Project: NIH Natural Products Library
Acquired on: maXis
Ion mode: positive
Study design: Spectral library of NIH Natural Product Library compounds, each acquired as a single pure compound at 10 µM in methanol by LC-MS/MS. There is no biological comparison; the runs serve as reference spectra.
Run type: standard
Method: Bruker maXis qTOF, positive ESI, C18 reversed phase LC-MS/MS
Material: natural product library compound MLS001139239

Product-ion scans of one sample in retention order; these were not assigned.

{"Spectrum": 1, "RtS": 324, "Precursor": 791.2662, "moz": [788.527,766.077,717.363,688.083,669.993,627.113,595.998,543.200,538.899,537.404,520.177,483.777,476.711,459.193,441.990,439.199,438.235,438.197,437.899,437.193,436.912,436.709,417.175,391.197,375.104,350.895,339.260,303.130,296.880,279.258,244.965,243.935,228.192,226.961,220.932,156.957], "rel": [86,117,84,97,67,97,142,64,120,100,84,95,72,86,89,61,148,125,89,1000,145,64,136,125,89,84,117,103,114,134,84,111,67,125,95,173]}

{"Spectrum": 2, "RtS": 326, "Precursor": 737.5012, "moz": [737.497,733.968,728.527,718.942,706.662,706.028,690.021,629.457,613.240,612.806,583.110,581.828,567.144,541.833,515.702,497.816,437.196,432.162,417.188,413.857,405.730,400.834,390.851,384.272,375.810,356.056,341.169,338.103,337.101,334.839,301.251,292.901,252.916,178.200,155.052,129.983], "rel": [1000,141,109,105,112,98,138,123,149,156,138,98,83,109,116,105,177,76,109,138,94,80,138,134,156,145,185,116,145,80,163,91,87,156,80,112]}

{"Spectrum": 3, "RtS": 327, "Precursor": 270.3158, "moz": [270.312,158.188,150.045,144.072,123.090,101.944], "rel": [1000,281,235,183,274,248]}

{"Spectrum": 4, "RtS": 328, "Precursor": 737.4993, "moz": [737.500,733.306,733.102,729.312,728.893,716.927,687.066,676.977,670.797,658.248,653.111,648.110,608.051,600.756,565.122,563.373,539.316,532.309,513.273,478.295,442.820,437.189,429.094,425.888,382.827,341.251,326.199,325.103,285.025,275.202,175.023,157.094,155.105,134.998,129.985,107.975], "rel": [1000,21,24,21,22,21,35,20,21,20,27,21,38,31,23,31,23,25,21,27,20,21,23,23,28,24,25,21,21,24,23,26,42,26,27,24]}

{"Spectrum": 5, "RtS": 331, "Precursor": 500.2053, "moz": [500.203,480.221,479.237,479.195,465.175,461.196,458.170,446.164,396.118,367.164,349.090,313.069,305.073,304.931,302.150,268.113,248.125,245.118,236.771,235.037,230.051,229.101,218.114,217.121,214.055,190.118,187.102,187.040,185.030,172.039,171.038,162.075,160.112,150.973,144.084,143.085], "rel": [1000,181,173,186,199,203,208,168,230,190,177,199,186,168,168,279,261,288,203,252,265,181,261,177,186,217,429,181,186,164,177,217,168,195,208,199]}

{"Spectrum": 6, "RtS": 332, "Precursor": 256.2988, "moz": [256.302,241.075,238.080,217.869,209.940,198.126,160.044,145.060,140.114,109.099], "rel": [1000,214,278,270,397,175,294,270,270,278]}

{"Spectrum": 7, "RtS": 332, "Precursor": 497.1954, "moz": [480.232,478.347,478.232,432.225,382.675,378.104,360.123,356.089,349.097,322.094,304.082,291.048,286.075,273.109,270.115,262.061,255.032,245.118,245.062,232.073,232.023,229.116,218.120,217.127,213.127,204.101,188.103,187.100,187.006,171.045,161.083,160.117,149.809,149.024,143.084,110.057], "rel": [467,335,862,480,342,316,316,316,480,1000,421,322,546,355,467,349,335,474,316,395,368,329,717,546,322,335,428,829,467,368,335,349,342,434,500,342]}

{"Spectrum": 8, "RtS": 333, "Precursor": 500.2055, "moz": [500.208,479.231,478.221,432.228,359.078,323.089,317.295,314.031,296.083,283.087,246.126,245.118,232.096,229.107,218.752,217.118,216.075,212.036,205.018,203.127,203.067,199.799,196.033,190.115,187.100,177.062,171.043,170.095,167.004,166.087,162.062,160.109,158.103,156.075,143.087,106.023], "rel": [1000,300,323,178,136,125,161,145,150,125,159,405,142,164,122,127,136,142,133,145,153,125,167,133,351,133,235,127,127,127,190,249,238,133,125,127]}

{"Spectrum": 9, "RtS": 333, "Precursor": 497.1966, "moz": [478.225,433.224,432.282,376.115,375.089,337.068,322.089,312.059,305.084,304.082,286.067,262.086,258.077,248.034,245.120,230.057,218.118,212.042,206.119,189.098,188.989,188.106,187.099,182.928,180.979,175.081,171.047,160.112,158.097,153.042,144.100,144.084,143.088,142.075,121.054,117.066], "rel": [390,167,193,171,201,182,197,190,171,260,260,167,242,167,290,208,479,171,204,178,167,282,1000,186,201,175,238,197,178,178,175,565,465,227,182,175]}

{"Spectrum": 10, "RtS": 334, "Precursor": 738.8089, "moz": [553.200,550.134,535.195,534.192,532.138,522.204,517.187,516.330,516.188,516.162,502.691,502.212,501.216,500.206,480.234,479.223,478.224,475.817,466.154,438.196,432.212,395.037,347.081,341.100,323.136,307.142,272.051,257.102,245.046,228.869,215.035,188.103,187.100,159.101,158.965,137.059], "rel": [111,89,91,173,91,102,98,100,202,149,122,164,293,1000,164,494,370,95,100,109,191,91,153,91,89,95,89,102,93,106,111,162,191,117,95,89]}

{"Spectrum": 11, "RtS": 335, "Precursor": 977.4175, "moz": [879.511,837.325,789.869,785.189,768.773,614.275,603.026,584.158,555.685,538.142,522.201,520.204,502.209,501.205,500.974,500.204,499.657,496.268,493.987,478.273,478.199,473.025,437.204,431.240,401.340,400.209,396.871,370.922,369.945,351.082,346.847,326.939,313.093,206.108,171.041,145.951], "rel": [107,87,107,78,84,110,119,93,84,78,148,107,81,356,93,1000,119,81,84,93,78,96,197,104,90,113,96,151,104,136,87,125,99,110,130,116]}

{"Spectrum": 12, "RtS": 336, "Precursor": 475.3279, "moz": [475.323,433.243,432.208,373.142,352.119,290.166,273.116,250.164,247.727,246.119,245.113,244.897,233.117,218.115,217.123,204.101,202.122,199.110,197.080,189.050,188.101,187.099,186.092,179.003,162.069,160.084,158.933,158.095,149.023,145.092,144.098,143.088,133.057,131.083,130.995,110.080], "rel": [525,161,153,157,157,153,157,161,165,169,1000,215,272,613,172,184,153,180,165,253,314,786,176,169,199,157,157,418,184,157,180,283,180,199,184,218]}
